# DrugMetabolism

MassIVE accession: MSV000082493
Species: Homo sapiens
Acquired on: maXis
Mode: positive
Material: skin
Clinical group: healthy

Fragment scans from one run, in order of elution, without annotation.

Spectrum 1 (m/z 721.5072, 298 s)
low [below 10%]:
719.4861
top [above 70% of base peak]:
721.5066

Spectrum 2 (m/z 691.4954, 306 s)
low [below 10%]:
337.1056	357.3082	451.2714	452.2698	687.4474	688.3938	688.4814	689.4313	689.4908
top [above 70% of base peak]:
691.4935

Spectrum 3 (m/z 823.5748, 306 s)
low [below 10%]:
133.0750	283.2637	325.2170	507.2895	819.5388	820.4897	820.5365	821.5540	821.6257
top [above 70% of base peak]:
823.5706

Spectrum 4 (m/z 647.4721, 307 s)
low [below 10%]:
185.1080	208.0984	241.1947	325.2668	338.1157	644.4463	645.3680
mid [10-30%]:
645.4556
high [30-70%]:
337.1061
top [above 70% of base peak]:
647.4685

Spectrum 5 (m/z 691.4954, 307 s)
low [below 10%]:
166.0901	337.1110	365.1399	451.2655	452.2661	688.4549	689.4363	689.4770	689.5848
top [above 70% of base peak]:
691.4943

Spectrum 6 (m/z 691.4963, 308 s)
low [below 10%]:
81.0262	133.0862	375.2156	451.2672	453.2701	688.4783	688.5352	689.4282	689.4776
top [above 70% of base peak]:
691.4968

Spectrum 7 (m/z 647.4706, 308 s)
low [below 10%]:
177.0945	232.2169	335.1238	338.1146	341.1834	470.3845	644.4355	645.4368
mid [10-30%]:
337.1053
top [above 70% of base peak]:
647.4703

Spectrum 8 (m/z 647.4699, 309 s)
low [below 10%]:
175.1300	221.1350	338.1077	379.2120	644.4340	645.4078	645.4416	645.5309
mid [10-30%]:
337.1063
top [above 70% of base peak]:
647.4695

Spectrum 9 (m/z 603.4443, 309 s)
low [below 10%]:
133.0847	305.0509	365.1336	591.2415	600.4017	600.4562	601.2986	601.3723	601.4288
top [above 70% of base peak]:
603.4434

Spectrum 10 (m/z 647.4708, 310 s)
low [below 10%]:
117.0933	134.0869	338.1093	420.3345	439.3633	487.3337	644.4257	645.4156
mid [10-30%]:
337.1050
top [above 70% of base peak]:
647.4727

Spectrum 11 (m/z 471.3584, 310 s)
low [below 10%]:
383.3354	409.3118	423.3236	425.3393	426.3417	454.3351	455.3483	469.3315
high [30-70%]:
453.3353
top [above 70% of base peak]:
471.3625

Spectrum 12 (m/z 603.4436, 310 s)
low [below 10%]:
173.1113	363.2485	365.1392	600.3586	600.4164	600.9497	601.3312	601.3829	601.4259
top [above 70% of base peak]:
603.4445

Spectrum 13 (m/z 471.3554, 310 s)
mid [10-30%]:
143.0691	149.1326	383.3268	425.3410	426.3440	451.3206	468.3389
high [30-70%]:
454.3419	469.3409
top [above 70% of base peak]:
453.3388

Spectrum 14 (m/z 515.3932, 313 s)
low [below 10%]:
143.1121	259.1726	397.2726	439.2757	483.3501	512.3632	512.4018	512.8674
mid [10-30%]:
513.3552
top [above 70% of base peak]:
515.3920

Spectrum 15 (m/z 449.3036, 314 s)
low [below 10%]:
177.1070	239.1498	370.3009	431.3625	433.3302	447.2404	447.3002	447.3701
high [30-70%]:
369.2986
top [above 70% of base peak]:
449.3029

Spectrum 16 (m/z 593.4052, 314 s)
low [below 10%]:
393.3513	413.3684	414.3714	429.3745	430.3771	590.4287	591.4271
mid [10-30%]:
412.3664	593.4043
top [above 70% of base peak]:
411.3624

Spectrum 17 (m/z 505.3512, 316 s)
low [below 10%]:
89.0572	111.1139	191.0691	393.3396	463.3233	502.3356	502.3787	503.2920	503.3393
top [above 70% of base peak]:
505.3510

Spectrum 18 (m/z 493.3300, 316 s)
low [below 10%]:
101.0514	121.1024	413.2844	414.3228	441.1979	449.3029	491.3675
mid [10-30%]:
413.3201	491.3208
top [above 70% of base peak]:
493.3297

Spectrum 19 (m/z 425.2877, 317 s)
low [below 10%]:
180.9882	245.2179	282.2773	340.2747	381.3099	381.3448	409.3575	423.2598	423.3277
top [above 70% of base peak]:
425.2879

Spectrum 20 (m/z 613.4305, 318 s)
low [below 10%]:
81.0272	117.0864	239.1473	293.1912	431.3796	575.4566	609.9071	611.3995	611.4327
top [above 70% of base peak]:
613.4258

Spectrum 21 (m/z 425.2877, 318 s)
low [below 10%]:
81.0705	85.0624	209.1277	265.2530	266.2581	315.1205	381.3257	423.2473	423.3604
top [above 70% of base peak]:
425.2884

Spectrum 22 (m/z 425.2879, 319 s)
low [below 10%]:
97.0984	127.1060	188.1510	189.1606	191.1027	200.1523	315.1245	326.2698	423.2939
top [above 70% of base peak]:
425.2872

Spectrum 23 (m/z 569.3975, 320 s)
low [below 10%]:
81.0272	117.0904	231.1584	485.3858	491.3074	511.2553	566.5739	567.3878
mid [10-30%]:
567.3269
top [above 70% of base peak]:
569.4030

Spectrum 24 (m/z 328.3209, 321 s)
low [below 10%]:
90.0877	264.2431	311.3008	326.2036
mid [10-30%]:
256.2614	310.3145	311.3298	312.3041	326.3754
top [above 70% of base peak]:
328.3243

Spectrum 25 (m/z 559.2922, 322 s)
low [below 10%]:
108.0781	233.0721	233.1182	428.9397	499.3352	541.4127	556.3955	557.3453	557.4575
top [above 70% of base peak]:
559.2878

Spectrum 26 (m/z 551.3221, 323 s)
low [below 10%]:
113.1264	449.2603	450.2755	451.2693	477.2386	548.3607	549.3093	549.3351
mid [10-30%]:
549.3776
top [above 70% of base peak]:
551.3199

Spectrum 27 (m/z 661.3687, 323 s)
low [below 10%]:
101.0914	166.0881	339.1105	348.2600	353.2625	659.3868	659.4351
mid [10-30%]:
338.1081	347.2545
top [above 70% of base peak]:
337.1053

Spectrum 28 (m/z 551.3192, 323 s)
low [below 10%]:
177.1157	277.1792	449.2539	477.2447	513.3473	517.2837	534.3378	549.3010	549.3433
top [above 70% of base peak]:
551.3206

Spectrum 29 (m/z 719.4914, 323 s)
low [below 10%]:
127.1465	235.8833	337.1104	717.5642	717.7728	717.9782
mid [10-30%]:
716.4565	716.9537	717.4986
top [above 70% of base peak]:
719.4910

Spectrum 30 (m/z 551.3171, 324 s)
low [below 10%]:
221.1112	228.1246	261.1072	265.1670	477.2352	478.2471	548.3701
mid [10-30%]:
549.3036	549.3732
top [above 70% of base peak]:
551.3203

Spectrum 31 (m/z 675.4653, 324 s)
low [below 10%]:
177.1125	338.1100	366.1429	672.4302	672.4767	673.2361
mid [10-30%]:
337.0997	365.1329	673.4832
top [above 70% of base peak]:
675.4633

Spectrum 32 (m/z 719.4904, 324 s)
low [below 10%]:
101.0900	117.0832	175.1333	437.2487
mid [10-30%]:
337.1054	365.1306	716.9672
top [above 70% of base peak]:
716.4609	717.4586	719.4988

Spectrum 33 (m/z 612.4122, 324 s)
low [below 10%]:
83.0813	95.0829	283.2617	411.3629	421.3447	610.3591	610.4089
mid [10-30%]:
609.3361	609.4064
top [above 70% of base peak]:
612.4144

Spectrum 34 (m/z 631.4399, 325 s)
low [below 10%]:
115.0736	117.0875	186.1246	233.1747	281.1908	612.4371	628.4173	628.4491
mid [10-30%]:
629.4525
top [above 70% of base peak]:
631.4404

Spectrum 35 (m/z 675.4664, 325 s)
low [below 10%]:
133.0879	166.0872
mid [10-30%]:
117.0860	337.1039	671.4678
high [30-70%]:
365.1364	672.4352	672.9365	673.4774
top [above 70% of base peak]:
675.4627

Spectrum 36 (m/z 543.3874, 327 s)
low [below 10%]:
144.0581	284.2761	311.1435	347.2224	356.0701	540.3514	540.4078	540.5471	541.4042
top [above 70% of base peak]:
543.3873

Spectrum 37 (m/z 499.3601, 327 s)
low [below 10%]:
207.1413	307.2374	307.8478	329.2943	439.3513	465.3362	496.3568	497.2914
mid [10-30%]:
497.3617
top [above 70% of base peak]:
499.3608

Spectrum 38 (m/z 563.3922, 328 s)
mid [10-30%]:
207.1001	249.1446	251.1235	298.1367	561.3845	561.4175
high [30-70%]:
267.1590	560.4216
top [above 70% of base peak]:
207.1349	563.3925

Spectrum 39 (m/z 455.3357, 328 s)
low [below 10%]:
109.0977	201.1328	203.1746	297.1839	313.2724	437.3376	438.3531	452.3185	453.3307
top [above 70% of base peak]:
455.3365

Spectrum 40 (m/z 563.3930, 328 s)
mid [10-30%]:
165.0874	249.1441	251.1241	266.1482	561.4220
high [30-70%]:
267.1549	298.1376	560.4235
top [above 70% of base peak]:
207.1352	563.3919

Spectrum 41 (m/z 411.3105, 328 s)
low [below 10%]:
107.0747	159.1137	161.1006	181.1290	229.1261	253.1937	295.2409	305.0919	393.3556
top [above 70% of base peak]:
411.3090

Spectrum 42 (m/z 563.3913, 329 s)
mid [10-30%]:
207.0994	249.1459	251.1241	266.1476	298.1367	560.4161	561.4131
high [30-70%]:
267.1577	563.3899
top [above 70% of base peak]:
207.1355

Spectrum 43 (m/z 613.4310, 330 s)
low [below 10%]:
81.0264	133.0823	144.0737	166.1231	235.2197	285.1718	610.3173	610.4352
mid [10-30%]:
611.4133
top [above 70% of base peak]:
613.4269

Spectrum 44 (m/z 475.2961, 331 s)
mid [10-30%]:
308.1190	420.2403	427.3590	472.3753	473.3564
high [30-70%]:
251.0473	307.1128	364.1761
top [above 70% of base peak]:
363.1707	419.2377

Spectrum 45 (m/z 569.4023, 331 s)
low [below 10%]:
113.1336	166.0889	208.1376	217.1778	345.2831	565.8685	566.4040	566.6588	567.3864
top [above 70% of base peak]:
569.4012

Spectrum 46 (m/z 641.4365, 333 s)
low [below 10%]:
101.0937	207.1534	217.1800	265.1923
mid [10-30%]:
117.0895	175.1299	638.4175	638.4490	639.4567
top [above 70% of base peak]:
641.4422

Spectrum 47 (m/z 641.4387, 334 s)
low [below 10%]:
235.1715	638.5076	639.4924
mid [10-30%]:
117.0871	159.1358	175.1290	233.1694	639.1659	639.4431
top [above 70% of base peak]:
641.4345

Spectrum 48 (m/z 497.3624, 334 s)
low [below 10%]:
495.5670
mid [10-30%]:
265.2492	382.2802	439.3280	440.3189	441.2181	494.3404
high [30-70%]:
495.3564
top [above 70% of base peak]:
381.2750	497.3566

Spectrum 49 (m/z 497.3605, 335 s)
low [below 10%]:
177.1230	203.1020	373.2302	423.2828	494.5690
mid [10-30%]:
382.2749	439.3206
high [30-70%]:
381.2774	495.3597
top [above 70% of base peak]:
497.3597

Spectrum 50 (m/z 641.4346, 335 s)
low [below 10%]:
101.0921	123.1163	159.1387	177.1088	186.1218	207.1499	337.1046
mid [10-30%]:
638.9303	639.4401
top [above 70% of base peak]:
641.4352

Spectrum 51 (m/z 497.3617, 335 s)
mid [10-30%]:
423.2887	439.3121	440.3187	441.2298	481.3855	494.5671
high [30-70%]:
382.2837	495.3631
top [above 70% of base peak]:
381.2795	497.3600

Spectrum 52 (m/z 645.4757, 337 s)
mid [10-30%]:
99.0779	101.0928	117.0865	157.1214	166.1218	337.1060
high [30-70%]:
175.1315	233.1741	642.4473
top [above 70% of base peak]:
643.4764

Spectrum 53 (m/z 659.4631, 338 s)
mid [10-30%]:
159.1388
high [30-70%]:
117.0881	175.1322	215.1440	273.1874	656.4043	656.8266	659.4579
top [above 70% of base peak]:
186.1230	657.4947

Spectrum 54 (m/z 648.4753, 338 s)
low [below 10%]:
175.1332	646.9667
mid [10-30%]:
108.0826	117.0872	195.1487	291.2159	338.1033	645.4431	646.4659
top [above 70% of base peak]:
337.1044

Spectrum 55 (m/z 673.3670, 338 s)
low [below 10%]:
407.2087	437.7124	670.8838
mid [10-30%]:
117.0889	177.1149	670.5582
high [30-70%]:
671.4598	673.3644
top [above 70% of base peak]:
670.4522	670.9577

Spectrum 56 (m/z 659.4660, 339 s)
high [30-70%]:
157.1019	175.1389	186.1259	215.1428	233.1729	247.8318	273.1862	409.2711
top [above 70% of base peak]:
117.0864	657.4872

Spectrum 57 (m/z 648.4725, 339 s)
low [below 10%]:
99.0757	108.0812	115.0730	137.1064	233.1755	338.1065	646.4868
mid [10-30%]:
117.0881	175.1322
top [above 70% of base peak]:
337.1040

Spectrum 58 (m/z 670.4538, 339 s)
low [below 10%]:
115.0735	144.0774
mid [10-30%]:
117.0873	133.0846	159.1368	667.4585	667.7750	668.4745	668.5197
top [above 70% of base peak]:
670.4600

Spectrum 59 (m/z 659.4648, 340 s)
mid [10-30%]:
101.0933	302.2133
high [30-70%]:
81.0272	175.1322	215.1447	244.1621	389.2538
top [above 70% of base peak]:
117.0879	186.1231	657.4927

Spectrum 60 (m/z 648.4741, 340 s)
mid [10-30%]:
108.0829	137.1040	166.1274	175.1305	204.1522	233.1738	262.1953	338.1068
high [30-70%]:
117.0870
top [above 70% of base peak]:
337.1057

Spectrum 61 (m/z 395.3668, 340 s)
low [below 10%]:
157.1029	213.1637	215.1837	221.2217	377.3232	393.3609
mid [10-30%]:
123.1139	159.1207	301.2949
top [above 70% of base peak]:
395.3679

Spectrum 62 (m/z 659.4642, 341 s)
mid [10-30%]:
185.1161
high [30-70%]:
81.0284	117.0889	157.1027	215.1471	233.1758	505.3334	657.4752
top [above 70% of base peak]:
186.1233	244.1658

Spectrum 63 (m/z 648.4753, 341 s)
mid [10-30%]:
108.0825	115.0723	137.1046	157.1196	166.1271	175.1314	233.1755	646.4625
high [30-70%]:
117.0885
top [above 70% of base peak]:
337.1050

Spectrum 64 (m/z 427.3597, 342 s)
low [below 10%]:
95.0695	109.0982	121.0963	135.1122	203.1835	271.2442	393.3472
mid [10-30%]:
205.1932	425.3407
top [above 70% of base peak]:
427.3617

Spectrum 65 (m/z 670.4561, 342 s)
low [below 10%]:
117.0851	133.0830
mid [10-30%]:
101.0898	159.1357	233.1712	667.7887	668.1216	668.4658
high [30-70%]:
667.4607
top [above 70% of base peak]:
670.4553

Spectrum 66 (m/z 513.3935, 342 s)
mid [10-30%]:
119.0803	189.1635	191.1793	393.3550	453.3759
high [30-70%]:
163.1482	263.2007
top [above 70% of base peak]:
203.1776	511.3991	513.3995

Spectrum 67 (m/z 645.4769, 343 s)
mid [10-30%]:
137.1060
high [30-70%]:
108.0846	115.0722	133.0831	159.1379	233.1748	645.4823
top [above 70% of base peak]:
117.0878	175.1298	643.4694

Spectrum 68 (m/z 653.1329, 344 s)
low [below 10%]:
108.0823	115.0704	159.1363	166.1248	217.1011	233.1733
mid [10-30%]:
117.0868	175.1316	338.1106
top [above 70% of base peak]:
337.1056

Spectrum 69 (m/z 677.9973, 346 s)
mid [10-30%]:
137.1043	159.1375	217.1789	233.1742	675.4521
high [30-70%]:
117.0873	175.1309	337.1065	366.1389
top [above 70% of base peak]:
365.1371

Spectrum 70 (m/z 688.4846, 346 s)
high [30-70%]:
133.0830	177.1119	215.1456	233.1771	621.4189	685.4569	686.4523
top [above 70% of base peak]:
117.0878	159.1346	175.1300

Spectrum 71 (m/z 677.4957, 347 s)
mid [10-30%]:
115.0714	233.1731	291.2143	366.1424
high [30-70%]:
117.0876	137.1035	175.1313	204.1545	337.1041
top [above 70% of base peak]:
365.1355

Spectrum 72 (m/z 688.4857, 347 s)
high [30-70%]:
101.0930	157.1019	159.1342	175.1301	186.1252	215.1433	273.1886	686.9519
top [above 70% of base peak]:
117.0873	686.4533

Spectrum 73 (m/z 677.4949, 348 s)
mid [10-30%]:
115.0719	137.1049	204.1524	233.1757	291.2161
high [30-70%]:
108.0825	117.0879	175.1302	337.1040
top [above 70% of base peak]:
365.1365

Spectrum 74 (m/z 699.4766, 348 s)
low [below 10%]:
175.1323	186.1215	233.1715	697.4578	697.5252
mid [10-30%]:
101.0913	117.0878	159.1351	697.1978
top [above 70% of base peak]:
699.4791

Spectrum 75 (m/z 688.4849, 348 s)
mid [10-30%]:
217.1772
high [30-70%]:
101.0929	117.0884	159.1348	175.1319	186.1237	215.1464	273.1863
top [above 70% of base peak]:
686.4496	686.9480

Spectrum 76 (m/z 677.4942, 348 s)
mid [10-30%]:
108.0824	137.1030	159.1353	204.1527	366.1386
high [30-70%]:
117.0881	233.1758	337.1061
top [above 70% of base peak]:
175.1315	365.1354

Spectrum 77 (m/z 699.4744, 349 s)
low [below 10%]:
207.1456	233.1727
mid [10-30%]:
117.0877	159.1377	175.1314	217.1810	697.2028	697.4536	697.5099
top [above 70% of base peak]:
699.4769

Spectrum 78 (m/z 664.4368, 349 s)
low [below 10%]:
199.1282	291.2240
mid [10-30%]:
101.0920	103.0712	117.0872	133.0847	159.1372	175.1320	661.4808
top [above 70% of base peak]:
664.4363

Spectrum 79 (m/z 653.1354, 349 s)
low [below 10%]:
99.0759	108.0813	137.1038	175.1303	291.2175
mid [10-30%]:
117.0873	166.1267	233.1727	338.1082
top [above 70% of base peak]:
337.1046

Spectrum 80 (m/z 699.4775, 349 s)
mid [10-30%]:
101.0915	159.1350	175.1305	178.1241	217.1776	233.1731	697.4495	697.7053
high [30-70%]:
117.0877
top [above 70% of base peak]:
699.4749

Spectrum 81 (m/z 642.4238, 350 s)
low [below 10%]:
89.0566	159.1345	639.4560
mid [10-30%]:
108.0827	115.0721	117.0880	175.1332	204.1543	233.1753
top [above 70% of base peak]:
642.4223

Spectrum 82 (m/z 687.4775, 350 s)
high [30-70%]:
159.1358	186.1225	214.1387	217.1800	685.4600	685.9503
top [above 70% of base peak]:
101.0927	117.0872	175.1312	684.4547

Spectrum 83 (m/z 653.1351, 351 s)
low [below 10%]:
137.1035	166.1264	177.1143	186.1247	215.1487
mid [10-30%]:
117.0884	175.1310	233.1722	338.1064
top [above 70% of base peak]:
337.1050

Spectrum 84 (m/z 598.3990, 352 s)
low [below 10%]:
117.0899	174.0732	194.9895	365.1314	439.3629
mid [10-30%]:
595.4172	595.4996	595.9312	596.4382
top [above 70% of base peak]:
598.3970

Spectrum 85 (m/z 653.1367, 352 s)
low [below 10%]:
99.0779	117.0880	137.1034	166.1260	175.1316	195.1496
mid [10-30%]:
108.0822	233.1757	338.1078
top [above 70% of base peak]:
337.1040

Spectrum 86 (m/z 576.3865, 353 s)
low [below 10%]:
299.2576	573.8893
mid [10-30%]:
89.0543	151.1108	261.1116	295.2265	337.1162	573.3060	573.4199
top [above 70% of base peak]:
576.3853

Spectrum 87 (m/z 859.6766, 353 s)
low [below 10%]:
101.0903	160.1451	175.1309	207.1494	233.1792	413.2593	467.3582	855.5694	857.5880
top [above 70% of base peak]:
859.6845

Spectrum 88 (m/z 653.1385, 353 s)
low [below 10%]:
166.1264	215.1504
mid [10-30%]:
99.0789	108.0808	117.0905	175.1333	233.1730	261.1104	338.1071
top [above 70% of base peak]:
337.1059

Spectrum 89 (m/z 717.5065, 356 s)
high [30-70%]:
215.1445	233.1729	244.1659	273.1881	389.2511	563.3789
top [above 70% of base peak]:
117.0887	175.1307	186.1218	447.2933

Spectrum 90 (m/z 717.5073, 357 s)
high [30-70%]:
101.0928	117.0857	175.1312	185.1154	233.1767	244.1680	715.5366
top [above 70% of base peak]:
159.1363	186.1227	215.1423

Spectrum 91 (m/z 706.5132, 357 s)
mid [10-30%]:
115.0710
high [30-70%]:
133.0829	137.1036	166.1243	291.2145	365.1349
top [above 70% of base peak]:
108.0817	117.0877	175.1324	233.1750

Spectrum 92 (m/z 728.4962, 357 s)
low [below 10%]:
81.0258	137.1046	166.1261
mid [10-30%]:
99.0764	101.0927	159.1378	175.1325	233.1742
high [30-70%]:
117.0884
top [above 70% of base peak]:
728.4961

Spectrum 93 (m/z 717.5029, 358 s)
high [30-70%]:
101.0924	115.0729	185.1148	215.1436	713.9735	715.4504
top [above 70% of base peak]:
117.0862	159.1356	175.1306	186.1226

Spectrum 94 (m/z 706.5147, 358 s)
high [30-70%]:
99.0777	108.0837	117.0893	166.1265	175.1322	204.1546	217.1791	365.1408
top [above 70% of base peak]:
159.1351	233.1742

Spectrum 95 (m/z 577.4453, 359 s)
low [below 10%]:
133.0814	277.2200	295.2261	337.1085	383.3146	406.2988	575.4157	575.5023
mid [10-30%]:
405.2962
top [above 70% of base peak]:
577.4439

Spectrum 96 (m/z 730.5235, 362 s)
mid [10-30%]:
133.0850
high [30-70%]:
108.0825	115.0722	137.1037	159.1366	175.1320	233.1722	727.6055	728.6052
top [above 70% of base peak]:
117.0882

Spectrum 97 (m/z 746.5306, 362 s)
mid [10-30%]:
186.1201	273.1848
high [30-70%]:
101.0904	117.0867	175.1323	215.1453	233.1741	447.2915	577.4390
top [above 70% of base peak]:
744.8428

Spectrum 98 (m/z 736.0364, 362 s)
high [30-70%]:
101.0919	108.0823	157.1218	166.1271	204.1548	217.1791	233.1751
top [above 70% of base peak]:
117.0876	175.1317	733.5404

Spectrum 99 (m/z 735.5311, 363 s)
high [30-70%]:
101.0923	108.0823	115.0727	137.1045	159.1377	166.1267	262.1960
top [above 70% of base peak]:
117.0871	175.1319	233.1727

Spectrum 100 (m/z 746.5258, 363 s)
high [30-70%]:
175.1310	186.1209	215.1450	233.1744	244.1660	273.1870	389.2532	577.4433
top [above 70% of base peak]:
117.0902	744.8412
